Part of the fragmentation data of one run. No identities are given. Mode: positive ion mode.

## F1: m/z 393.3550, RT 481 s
mz_array: [81.071,95.087,109.102,121.102,123.118,137.134,147.118,149.134,187.150,213.166,241.197,243.213,255.213,393.358]
intensity_array: [78,100,58,38,32,99,33,34,31,32,50,35,48,45]

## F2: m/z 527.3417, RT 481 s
mz_array: [89.061,107.087,119.087,121.066,121.102,123.082,135.082,149.097,161.098,175.150,187.150,229.161,243.177,463.325]
intensity_array: [22,18,22,67,23,30,18,20,30,27,15,17,100,33]

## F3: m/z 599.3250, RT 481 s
mz_array: [199.075,200.083,235.132,315.160,325.180,327.161,342.184,384.194,385.202,397.202,398.206,439.252,506.569,539.302]
intensity_array: [5,5,15,13,6,7,9,6,32,100,9,22,6,6]

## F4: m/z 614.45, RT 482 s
mz_array: [89.061,195.101,196.105,235.133,236.136,315.196,317.212,319.227,333.207,334.210,335.222,336.226,413.198,614.447]
intensity_array: [10,100,13,31,6,6,14,9,58,15,79,18,18,10]

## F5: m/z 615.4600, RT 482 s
mz_array: [89.061,195.100,196.104,235.132,317.210,319.225,333.206,334.208,335.221,336.225,337.236,339.253,413.196,615.460]
intensity_array: [20,46,21,6,23,40,13,19,94,26,20,6,43,100]

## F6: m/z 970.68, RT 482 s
mz_array: [969.674,970.677]
intensity_array: [99,100]

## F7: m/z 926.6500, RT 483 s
mz_array: [925.645,926.649]
intensity_array: [100,96]

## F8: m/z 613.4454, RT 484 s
mz_array: [89.060,109.074,195.100,209.116,235.131,275.162,315.194,317.209,318.213,333.203,334.207,335.219,595.438,613.441]
intensity_array: [7,5,45,5,18,8,29,19,14,100,7,76,8,78]

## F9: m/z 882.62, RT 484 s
mz_array: [174.149,882.620]
intensity_array: [3,100]

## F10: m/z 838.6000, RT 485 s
mz_array: [837.591,838.595]
intensity_array: [100,88]

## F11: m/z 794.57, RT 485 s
mz_array: [96.767,794.569]
intensity_array: [2,100]

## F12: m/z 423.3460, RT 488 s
mz_array: [55.055,67.055,69.070,81.070,83.086,95.086,97.101,107.086,109.101,121.101,123.117,125.096,135.117,147.116]
intensity_array: [34,64,38,99,43,100,64,42,83,45,34,49,34,35]

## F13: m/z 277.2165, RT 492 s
mz_array: [67.055,69.071,79.055,81.070,91.055,93.070,95.086,107.086,119.086,121.101,133.101,135.117,149.133,277.216]
intensity_array: [34,22,51,49,18,100,37,63,19,56,21,59,29,22]

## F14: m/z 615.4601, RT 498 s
mz_array: [81.071,95.086,121.102,195.100,221.115,235.131,315.193,317.210,319.225,331.172,333.204,334.207,335.219,336.224]
intensity_array: [9,4,4,9,18,13,7,11,14,5,33,17,100,26]

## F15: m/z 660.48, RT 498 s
mz_array: [375.199,376.203,660.475]
intensity_array: [3,1,100]

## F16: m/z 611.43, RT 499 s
mz_array: [57.071,89.060,95.086,109.102,133.086,311.294,312.298,611.428]
intensity_array: [2,13,2,3,3,100,33,6]

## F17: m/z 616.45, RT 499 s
mz_array: [195.099,196.103,331.173,333.206,335.220,336.224,616.448]
intensity_array: [7,1,3,1,6,2,100]

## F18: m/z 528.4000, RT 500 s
mz_array: [243.120,528.395]
intensity_array: [3,100]

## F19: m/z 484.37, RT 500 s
mz_array: [64.463,199.094,484.369]
intensity_array: [2,2,100]

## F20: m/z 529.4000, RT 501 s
mz_array: [89.060,243.121,244.124,249.146,529.404]
intensity_array: [1,1,1,1,100]

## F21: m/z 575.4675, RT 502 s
mz_array: [67.055,69.070,79.055,81.070,83.086,93.070,95.086,107.086,109.101,119.086,121.101,123.117,133.101,135.117]
intensity_array: [64,45,28,100,36,58,76,31,48,24,40,27,25,24]

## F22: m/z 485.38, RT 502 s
mz_array: [89.060,485.379]
intensity_array: [1,100]

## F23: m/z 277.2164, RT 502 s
mz_array: [55.055,67.055,69.071,79.055,81.070,93.070,95.086,107.086,111.081,119.086,121.101,133.101,135.117,277.216]
intensity_array: [31,40,39,52,62,100,51,73,25,29,54,29,46,43]

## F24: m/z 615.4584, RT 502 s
mz_array: [89.060,177.001,195.100,221.115,235.130,253.126,256.187,317.207,331.175,333.204,334.209,335.220,336.222]
intensity_array: [15,3,26,16,16,3,3,4,3,33,4,100,5]

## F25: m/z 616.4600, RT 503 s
mz_array: [81.070,89.060,109.101,195.099,221.114,235.130,317.208,319.223,331.173,333.204,334.208,335.219,336.222,337.235]
intensity_array: [5,6,4,31,27,19,13,25,10,44,14,100,21,5]

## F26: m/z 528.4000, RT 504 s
mz_array: [89.060,243.120,528.395]
intensity_array: [2,3,100]

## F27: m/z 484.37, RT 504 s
mz_array: [57.070,89.060,199.094,484.369]
intensity_array: [2,3,2,100]

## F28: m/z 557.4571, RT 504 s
mz_array: [55.055,67.055,69.071,79.055,81.070,83.086,93.070,95.086,107.086,109.101,119.086,121.101,123.117,135.117]
intensity_array: [14,82,20,20,100,13,28,90,17,34,13,20,15,15]

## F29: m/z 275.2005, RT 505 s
mz_array: [67.055,81.070,91.055,93.070,95.086,105.070,107.086,119.086,131.085,133.101,145.101,147.117,159.117,275.200]
intensity_array: [29,52,51,38,31,80,31,85,26,100,33,68,26,98]

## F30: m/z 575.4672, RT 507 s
mz_array: [67.055,69.071,79.055,81.070,83.086,93.070,95.086,105.070,107.086,109.102,119.086,121.101,133.101,135.117]
intensity_array: [88,53,34,100,45,55,87,35,41,55,42,50,37,33]

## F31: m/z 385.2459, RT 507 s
mz_array: [57.071,71.086,102.012,118.973,160.995,231.099,273.120,274.123,385.246]
intensity_array: [3,5,38,7,75,3,100,5,30]

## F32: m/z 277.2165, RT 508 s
mz_array: [67.055,69.071,79.055,81.070,93.070,95.086,105.070,107.086,109.102,121.102,133.101,135.117,149.133,277.216]
intensity_array: [46,31,52,67,100,51,27,74,27,52,30,59,34,43]

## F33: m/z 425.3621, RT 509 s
mz_array: [55.055,57.071,67.055,69.071,81.070,83.086,93.070,95.086,97.102,107.086,109.101,121.101,125.096,135.117]
intensity_array: [52,37,44,65,92,69,35,87,100,50,73,64,75,59]

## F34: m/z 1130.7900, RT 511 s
mz_array: [1129.783,1130.785]
intensity_array: [86,100]

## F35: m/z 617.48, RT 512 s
mz_array: [57.070,67.055,69.070,71.086,81.070,83.086,89.060,95.086,107.086,145.029,177.055,178.058,235.131,335.220]
intensity_array: [2,2,3,2,3,4,4,3,2,25,100,4,4,11]

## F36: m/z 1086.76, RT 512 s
mz_array: [1085.757,1086.760]
intensity_array: [89,100]

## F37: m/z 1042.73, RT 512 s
mz_array: [1041.729,1042.731]
intensity_array: [91,100]

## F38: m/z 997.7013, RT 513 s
mz_array: [997.702]
intensity_array: [100]

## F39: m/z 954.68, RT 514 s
mz_array: [953.675,954.678]
intensity_array: [96,100]

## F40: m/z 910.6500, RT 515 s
mz_array: [909.649,910.652]
intensity_array: [100,100]

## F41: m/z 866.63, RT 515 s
mz_array: [865.623,866.626]
intensity_array: [97,100]

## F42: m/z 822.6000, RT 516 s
mz_array: [821.596,822.599]
intensity_array: [100,96]

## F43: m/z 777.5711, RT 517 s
mz_array: [777.571]
intensity_array: [100]

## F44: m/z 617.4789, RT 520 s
mz_array: [69.071,71.086,81.070,83.086,93.070,95.086,121.101,147.117,195.099,232.955,333.205,335.219,336.225,337.235]
intensity_array: [4,3,10,3,4,3,3,3,100,3,3,64,3,3]

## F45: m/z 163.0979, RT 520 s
mz_array: [54.035,68.050,81.045,95.061,97.077,120.056,121.064,121.076,122.072,123.080,136.087,140.082,146.071,163.098]
intensity_array: [87,3,69,10,5,4,9,6,100,7,45,6,4,95]

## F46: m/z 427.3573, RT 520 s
mz_array: [57.071,69.071,71.086,81.070,83.086,85.102,95.086,109.102,121.101,135.117,137.060,149.133,173.096,427.358]
intensity_array: [37,41,38,75,28,32,54,35,25,47,100,24,27,45]

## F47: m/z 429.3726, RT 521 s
mz_array: [57.071,69.071,71.086,81.070,83.086,85.102,95.086,97.102,107.086,109.102,159.117,175.112,411.362,429.372]
intensity_array: [44,52,42,100,29,35,85,29,27,41,36,49,59,68]

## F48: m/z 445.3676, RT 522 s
mz_array: [57.071,69.071,71.086,81.070,83.086,85.102,93.070,95.086,97.102,107.086,109.101,111.117,139.075,165.091]
intensity_array: [64,82,50,49,67,24,27,50,43,27,30,24,100,37]

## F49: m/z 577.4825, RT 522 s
mz_array: [57.071,67.055,69.070,81.070,83.086,93.070,95.086,97.102,107.086,109.101,111.081,121.101,135.117,149.132]
intensity_array: [33,83,79,100,68,70,93,38,49,62,48,57,44,30]

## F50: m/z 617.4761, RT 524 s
mz_array: [67.055,69.071,81.071,89.061,95.087,107.086,109.102,121.103,195.101,221.117,235.133,333.208,335.222,336.226]
intensity_array: [6,5,7,5,15,6,6,5,16,8,15,7,100,7]

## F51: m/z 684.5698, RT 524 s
mz_array: [57.071,69.071,71.087,73.066,83.087,85.102,87.045,89.061,97.102,110.072,112.088,117.092,133.087,177.114]
intensity_array: [32,6,28,8,3,21,6,100,5,5,4,4,26,3]

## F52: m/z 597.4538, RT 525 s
mz_array: [57.071,69.071,71.086,73.066,85.102,89.061,95.086,97.102,133.087,317.210,319.226,320.228,444.914,597.454]
intensity_array: [34,4,30,5,22,91,3,5,23,40,100,3,3,26]

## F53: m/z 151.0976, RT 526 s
mz_array: [67.030,68.050,69.045,82.065,83.061,84.056,97.076,109.076,110.071,111.079,122.071,124.087,134.071,151.097]
intensity_array: [6,14,12,6,10,6,3,16,48,69,4,15,12,100]

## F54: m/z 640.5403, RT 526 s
mz_array: [57.071,69.071,71.086,73.066,83.086,85.077,85.102,87.045,89.061,97.102,117.092,133.087,177.113,283.265]
intensity_array: [30,5,29,9,5,3,18,4,100,5,3,25,4,4]

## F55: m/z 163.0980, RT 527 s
mz_array: [54.035,81.045,82.053,95.061,97.076,113.964,121.064,121.076,122.072,123.080,136.087,140.082,146.072,163.098]
intensity_array: [83,64,4,15,4,6,9,7,97,7,46,7,5,100]

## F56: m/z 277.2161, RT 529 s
mz_array: [55.055,67.055,69.071,79.055,81.070,93.070,95.086,107.086,109.101,119.086,121.101,133.101,135.117,149.133]
intensity_array: [17,28,20,63,39,100,29,65,15,16,63,16,62,29]

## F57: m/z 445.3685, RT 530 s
mz_array: [57.071,69.070,71.086,83.086,97.101,137.060,139.075,149.096,151.075,165.055,165.091,177.091,179.070,403.357]
intensity_array: [21,26,17,18,12,17,21,11,14,19,10,100,15,14]

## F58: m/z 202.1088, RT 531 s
mz_array: [68.050,79.030,93.045,95.061,119.061,120.056,121.064,134.071,161.082,162.089,175.098,179.093,202.109]
intensity_array: [2,5,6,2,4,17,6,6,100,5,4,6,18]

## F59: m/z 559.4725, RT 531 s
mz_array: [55.055,67.055,69.070,79.055,81.070,83.086,93.070,95.086,107.086,109.101,119.086,121.101,133.101,135.117]
intensity_array: [34,66,45,66,92,25,100,82,62,38,24,54,24,46]

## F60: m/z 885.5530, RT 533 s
mz_array: [474.202,475.213,519.240,547.234,548.238,579.260,607.256,608.258]
intensity_array: [2,3,4,100,18,3,20,4]

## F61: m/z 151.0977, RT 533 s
mz_array: [67.030,68.050,69.045,82.065,83.061,84.056,97.076,109.076,110.072,110.083,111.079,124.087,134.071,151.098]
intensity_array: [7,12,12,5,9,6,5,16,49,6,68,17,13,100]

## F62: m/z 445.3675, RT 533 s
mz_array: [57.071,69.071,71.086,81.070,83.086,93.070,95.086,97.102,109.101,137.060,139.075,165.055,165.091,177.091]
intensity_array: [72,90,50,40,67,26,46,48,25,29,100,34,33,95]

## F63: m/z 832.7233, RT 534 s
mz_array: [69.070,71.086,85.102,89.060,133.086,286.118,311.294,312.298]
intensity_array: [2,5,3,13,3,2,100,11]

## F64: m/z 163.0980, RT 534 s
mz_array: [54.035,81.045,82.053,95.061,97.076,113.964,121.064,121.076,122.071,123.080,136.087,140.082,146.071,163.098]
intensity_array: [85,64,5,13,5,5,8,6,92,6,46,6,5,100]

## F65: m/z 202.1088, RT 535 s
mz_array: [68.050,79.030,93.045,95.061,119.061,120.056,121.064,134.071,160.087,161.082,162.089,175.098,179.093,202.109]
intensity_array: [3,5,6,3,4,17,5,5,2,100,7,4,6,22]

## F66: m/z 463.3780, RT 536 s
mz_array: [57.071,69.070,71.086,83.086,85.102,89.060,97.101,137.060,139.075,151.076,177.091,179.071,417.371,445.369]
intensity_array: [47,48,36,32,25,37,26,26,57,21,100,25,21,34]

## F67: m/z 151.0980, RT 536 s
mz_array: [67.030,68.050,69.045,82.066,83.061,84.056,109.076,110.072,110.083,111.079,122.071,124.087,134.071,151.098]
intensity_array: [6,12,11,6,9,7,17,51,7,73,5,18,11,100]

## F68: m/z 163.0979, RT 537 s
mz_array: [54.035,81.045,82.053,95.061,97.076,113.964,121.064,121.076,122.072,123.079,136.087,140.082,146.072,163.098]
intensity_array: [100,72,4,12,5,7,9,6,98,6,52,4,4,97]

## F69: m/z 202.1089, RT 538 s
mz_array: [68.050,79.030,93.045,95.061,119.061,120.056,121.064,134.071,161.082,162.088,175.098,179.093,202.109]
intensity_array: [3,5,6,3,4,15,5,4,100,5,3,6,17]

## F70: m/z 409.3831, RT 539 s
mz_array: [69.070,81.070,83.086,95.086,107.086,109.102,121.101,123.117,133.101,135.117,147.117,149.133,159.117,161.132]
intensity_array: [60,78,36,100,45,71,51,51,27,36,35,42,27,30]

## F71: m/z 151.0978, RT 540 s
mz_array: [67.030,68.050,69.045,82.066,83.061,84.056,97.076,109.076,110.072,110.084,111.079,124.087,134.071,151.098]
intensity_array: [7,11,10,5,10,7,4,17,50,8,72,17,13,100]

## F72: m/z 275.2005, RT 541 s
mz_array: [81.070,91.055,93.070,95.086,105.070,107.086,119.086,133.101,145.101,147.117,149.096,159.117,163.112,275.200]
intensity_array: [30,41,34,32,78,38,73,100,34,52,32,29,30,93]

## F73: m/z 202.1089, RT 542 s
mz_array: [68.050,79.030,93.045,95.061,119.061,120.056,121.064,134.071,161.082,162.088,175.098,179.093,202.109]
intensity_array: [2,4,5,2,3,16,5,4,100,5,3,6,15]

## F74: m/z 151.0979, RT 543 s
mz_array: [67.030,68.050,69.045,82.066,83.061,84.056,109.077,110.072,110.084,111.079,122.071,124.087,134.071,151.098]
intensity_array: [9,12,13,5,10,7,16,53,8,66,5,16,13,100]

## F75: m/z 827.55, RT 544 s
mz_array: [69.070,83.086,284.105,461.197,475.212,476.218,493.259,503.245,521.255,522.259,548.242,549.249,550.253,603.442]
intensity_array: [4,3,5,7,16,7,7,8,52,10,34,100,18,4]

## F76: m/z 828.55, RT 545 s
mz_array: [69.071,151.075,284.104,285.112,475.211,476.216,493.260,503.245,521.254,522.258,548.241,549.249,550.253,603.441]
intensity_array: [7,6,11,17,14,9,8,7,47,23,28,100,47,8]

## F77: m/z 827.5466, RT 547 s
mz_array: [69.070,461.196,475.211,476.216,493.260,503.243,520.245,521.254,522.257,531.240,533.219,548.241,549.249,550.253]
intensity_array: [4,6,15,6,7,7,3,48,8,4,3,34,100,18]

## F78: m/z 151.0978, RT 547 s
mz_array: [67.030,68.050,69.045,82.066,83.061,84.056,97.076,109.076,110.072,111.079,122.071,124.087,134.071,151.098]
intensity_array: [9,12,11,5,10,7,4,17,49,66,4,16,12,100]

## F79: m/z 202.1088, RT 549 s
mz_array: [68.050,79.030,93.045,95.061,119.060,120.056,121.064,134.071,161.082,162.089,175.098,179.093,202.109]
intensity_array: [2,6,5,4,2,18,4,5,100,4,3,5,18]

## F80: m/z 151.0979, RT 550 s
mz_array: [67.030,68.050,69.045,82.066,83.061,84.056,97.076,109.076,110.072,110.083,111.079,124.087,134.071,151.098]
intensity_array: [8,13,12,5,10,7,5,17,53,7,77,17,14,100]

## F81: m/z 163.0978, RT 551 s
mz_array: [54.035,80.037,81.045,95.061,97.076,113.964,121.064,121.076,122.071,123.080,136.087,140.082,146.071,163.098]
intensity_array: [94,5,65,13,4,13,8,6,100,5,56,5,4,96]

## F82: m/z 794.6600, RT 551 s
mz_array: [58.066,85.077,509.381,510.389,513.358,794.657]
intensity_array: [1,1,2,1,1,100]

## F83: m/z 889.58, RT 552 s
mz_array: [486.240,503.243,504.248,515.243,516.248,531.239,532.243,533.245,549.247,550.253,559.234,560.237,591.260,592.263]
intensity_array: [23,26,35,22,33,59,100,32,18,28,32,55,18,34]

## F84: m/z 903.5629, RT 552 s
mz_array: [465.229,466.235,493.262,503.244,504.247,521.255,522.259,537.250,538.257,539.261,547.234,565.244,566.248,607.255]
intensity_array: [14,10,16,71,17,40,9,83,100,17,21,71,18,11]

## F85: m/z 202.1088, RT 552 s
mz_array: [64.079,68.050,79.030,93.045,95.061,119.061,120.056,121.064,134.071,161.082,162.088,175.098,179.093,202.109]
intensity_array: [5,3,5,5,3,3,14,5,4,100,5,2,5,14]

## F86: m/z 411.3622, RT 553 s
mz_array: [57.071,63.895,69.070,71.086,81.070,93.070,95.086,107.050,107.086,109.102,135.117,157.101,163.148,411.362]
intensity_array: [7,12,9,10,79,7,18,13,8,10,7,12,7,100]

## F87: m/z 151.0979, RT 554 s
mz_array: [67.030,68.033,68.050,69.045,82.066,83.061,84.056,97.076,109.077,110.072,111.079,124.087,134.071,151.098]
intensity_array: [10,5,12,10,5,9,5,5,16,54,71,17,13,100]

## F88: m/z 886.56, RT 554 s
mz_array: [459.216,475.209,485.234,503.244,515.244,521.259,531.239,541.224,547.234,548.240,549.250,559.234,591.260,609.271]
intensity_array: [7,10,22,43,31,12,100,9,18,11,26,51,32,12]

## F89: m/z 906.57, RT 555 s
mz_array: [466.233,503.243,504.248,505.251,521.255,522.258,523.262,537.250,538.255,539.259,540.263,549.241,566.248,567.251]
intensity_array: [14,22,47,42,14,27,24,18,72,100,60,14,43,44]

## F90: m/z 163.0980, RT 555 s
mz_array: [54.035,80.038,81.045,95.061,97.077,113.964,121.064,121.076,122.072,123.080,136.087,140.082,146.071,163.098]
intensity_array: [78,4,65,14,5,13,8,7,89,8,48,5,5,100]

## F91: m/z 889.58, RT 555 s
mz_array: [485.233,486.239,503.244,504.247,515.243,516.247,531.239,532.242,533.245,549.247,550.252,559.233,560.237,592.263]
intensity_array: [18,24,22,34,24,34,56,100,28,18,27,28,53,30]

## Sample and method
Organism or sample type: Euphorbiaceae
Instrument: Q-Exactive Plus
Preparation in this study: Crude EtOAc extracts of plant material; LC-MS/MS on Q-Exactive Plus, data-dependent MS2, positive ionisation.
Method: Q-Exactive Plus, ddMS2, positive mode
Material: plant crude extract
Setting: New Caledonia
Extract: ethyl acetate
Dataset: New Caledonian Euphorbiaceae part2
